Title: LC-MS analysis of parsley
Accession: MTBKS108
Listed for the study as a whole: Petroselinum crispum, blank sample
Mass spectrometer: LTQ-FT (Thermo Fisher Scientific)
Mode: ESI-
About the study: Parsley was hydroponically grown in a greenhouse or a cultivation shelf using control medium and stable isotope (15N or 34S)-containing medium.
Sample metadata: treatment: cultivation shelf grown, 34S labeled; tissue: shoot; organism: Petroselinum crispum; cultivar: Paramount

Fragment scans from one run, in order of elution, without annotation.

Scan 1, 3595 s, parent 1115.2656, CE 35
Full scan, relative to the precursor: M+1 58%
1027.2609|100; 1028.3088|54; 1029.1708|5; 1071.1133|25; 1072.0454|16

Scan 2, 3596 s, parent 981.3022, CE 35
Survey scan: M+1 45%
285.1638|6; 461.4702|5; 477.3051|5; 506.2442|6; 545.0741|4; 625.4913|5; 801.4945|14; 803.2050|4; 805.4922|7; 899.9249|7; 920.5122|9; 937.1522|100; 938.3519|79; 946.5983|10; 956.7164|16; 963.1260|10; 964.5148|11

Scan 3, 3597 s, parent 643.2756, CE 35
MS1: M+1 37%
520.2715|6; 567.4207|13; 611.3098|100

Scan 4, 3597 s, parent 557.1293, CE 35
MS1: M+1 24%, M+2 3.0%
513.1675|100

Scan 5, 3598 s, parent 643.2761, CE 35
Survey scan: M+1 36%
520.2754|6; 567.3282|15; 611.2740|100

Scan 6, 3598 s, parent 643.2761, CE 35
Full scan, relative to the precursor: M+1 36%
520.3144|6; 521.3168|6; 567.4078|11; 568.4210|14; 611.3672|74; 612.3135|100

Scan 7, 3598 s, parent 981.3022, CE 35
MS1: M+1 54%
432.1960|34; 445.2286|12; 505.7968|8; 544.4778|7; 547.1613|12; 635.2481|10; 653.3532|25; 674.1614|71; 695.4193|18; 783.5181|7; 801.3041|100; 819.0466|11; 882.8463|8; 905.5765|10; 919.4924|29; 935.6671|46; 937.5010|22; 938.4756|45; 946.4821|20; 950.4891|5; 959.5149|81; 963.9529|61

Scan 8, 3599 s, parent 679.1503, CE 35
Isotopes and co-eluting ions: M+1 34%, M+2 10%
551.2819|8; 635.2341|100; 660.4971|7

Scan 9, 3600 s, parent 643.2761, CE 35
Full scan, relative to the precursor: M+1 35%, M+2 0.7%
520.2934|7; 567.3530|13; 611.3032|100

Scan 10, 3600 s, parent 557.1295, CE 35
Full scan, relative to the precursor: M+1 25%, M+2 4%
513.1761|100

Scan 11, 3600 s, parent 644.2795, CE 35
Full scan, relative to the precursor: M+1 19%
520.3432|7; 521.3192|4; 567.4033|12; 568.4011|13; 611.3375|100; 612.3477|83

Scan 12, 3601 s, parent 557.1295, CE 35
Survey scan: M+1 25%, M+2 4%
513.4620|34; 514.2944|100; 535.6684|5

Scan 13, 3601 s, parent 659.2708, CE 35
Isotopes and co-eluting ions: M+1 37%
355.2932|19; 492.3378|9; 504.2689|11; 523.2883|10; 524.3093|16; 536.2513|100; 583.3502|7; 609.3694|6; 615.2853|4; 627.3343|95; 641.4282|14

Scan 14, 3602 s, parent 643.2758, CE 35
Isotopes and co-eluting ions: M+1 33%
520.3231|7; 567.3824|11; 568.3891|7; 611.3686|100; 612.3074|51

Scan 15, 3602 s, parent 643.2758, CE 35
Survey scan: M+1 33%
521.2691|6; 522.3156|5; 568.3950|7; 569.4407|14; 612.3033|70; 613.3494|100

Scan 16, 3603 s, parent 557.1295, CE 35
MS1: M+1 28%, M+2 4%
513.6003|45; 514.2061|100; 535.6122|10

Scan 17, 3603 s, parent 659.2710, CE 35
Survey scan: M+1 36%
355.2421|13; 492.3741|7; 504.2966|6; 523.2703|13; 524.3147|19; 536.2875|27; 583.2757|6; 609.3021|7; 615.1920|6; 627.2746|100; 641.3133|13

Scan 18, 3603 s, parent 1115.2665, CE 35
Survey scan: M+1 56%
1027.1932|15; 1028.1953|72; 1029.3304|100; 1030.2810|4; 1031.2771|6; 1072.4751|39; 1073.1639|42; 1099.6931|10

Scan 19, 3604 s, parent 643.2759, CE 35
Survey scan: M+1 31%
522.3874|5; 568.3974|7; 569.3836|13; 611.5378|6; 612.3591|51; 613.3239|100

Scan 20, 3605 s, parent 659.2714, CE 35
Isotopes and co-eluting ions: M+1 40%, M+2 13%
355.2634|17; 523.2824|14; 524.3324|21; 536.2266|23; 615.4389|7; 627.3880|100; 641.3131|22

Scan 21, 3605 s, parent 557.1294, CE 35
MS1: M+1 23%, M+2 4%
472.2887|5; 513.4193|33; 514.1899|100; 535.5484|7

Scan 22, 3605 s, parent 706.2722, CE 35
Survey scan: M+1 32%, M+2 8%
390.2912|19; 491.3339|14; 522.4625|17; 526.2448|16; 581.3868|14; 582.4319|22; 583.3223|34; 584.2784|46; 600.3983|15; 604.0800|21; 614.4979|28; 620.1175|86; 630.2614|21; 643.2878|100; 659.5084|29; 660.3243|17; 661.9442|34; 674.1996|42; 684.2244|33; 686.9789|21; 687.6683|28; 688.4095|50

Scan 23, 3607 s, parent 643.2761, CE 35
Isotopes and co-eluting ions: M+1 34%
522.3448|5; 569.3503|14; 611.5494|5; 612.5383|27; 613.3734|100

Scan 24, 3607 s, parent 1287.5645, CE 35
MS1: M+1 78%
1073.6343|40; 1079.5107|17; 1175.2281|28; 1254.3788|100; 1255.7100|64; 1269.2902|48

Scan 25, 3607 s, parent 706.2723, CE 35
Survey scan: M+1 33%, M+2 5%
353.1129|9; 371.2755|12; 392.2136|19; 539.2758|9; 581.0689|24; 583.1193|9; 587.5533|10; 589.4848|24; 599.3963|20; 610.9908|9; 615.5301|11; 616.7412|10; 620.0718|15; 629.4380|9; 631.9929|9; 643.2771|100; 646.7250|9; 660.0181|45; 661.7468|33; 667.6497|17; 670.3589|22; 674.3012|27

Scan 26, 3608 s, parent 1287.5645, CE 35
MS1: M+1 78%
741.4170|12; 829.2889|33; 934.4021|13; 970.6538|25; 1136.0056|38; 1182.8425|57; 1244.7297|100

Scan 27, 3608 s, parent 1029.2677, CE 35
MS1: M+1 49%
985.2390|100; 985.8904|5

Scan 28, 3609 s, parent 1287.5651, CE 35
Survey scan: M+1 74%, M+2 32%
975.6147|100; 1243.0935|31

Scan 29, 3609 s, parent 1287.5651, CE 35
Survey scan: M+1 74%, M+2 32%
427.1744|12; 634.0994|36; 673.3707|36; 1110.4130|25; 1212.4854|30; 1242.8580|69; 1258.0955|100; 1270.9688|38

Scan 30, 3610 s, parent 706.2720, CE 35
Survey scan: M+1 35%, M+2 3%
309.9416|21; 357.1678|18; 375.4516|24; 385.3835|13; 457.3540|24; 474.2291|18; 495.5699|20; 501.8813|32; 550.4449|19; 552.3958|20; 584.1664|100; 589.4312|34; 609.9700|15; 629.9520|33; 643.2733|34; 644.3479|53; 648.3593|16; 659.5670|34; 661.6010|47; 662.5569|41; 674.1943|39; 688.2651|57
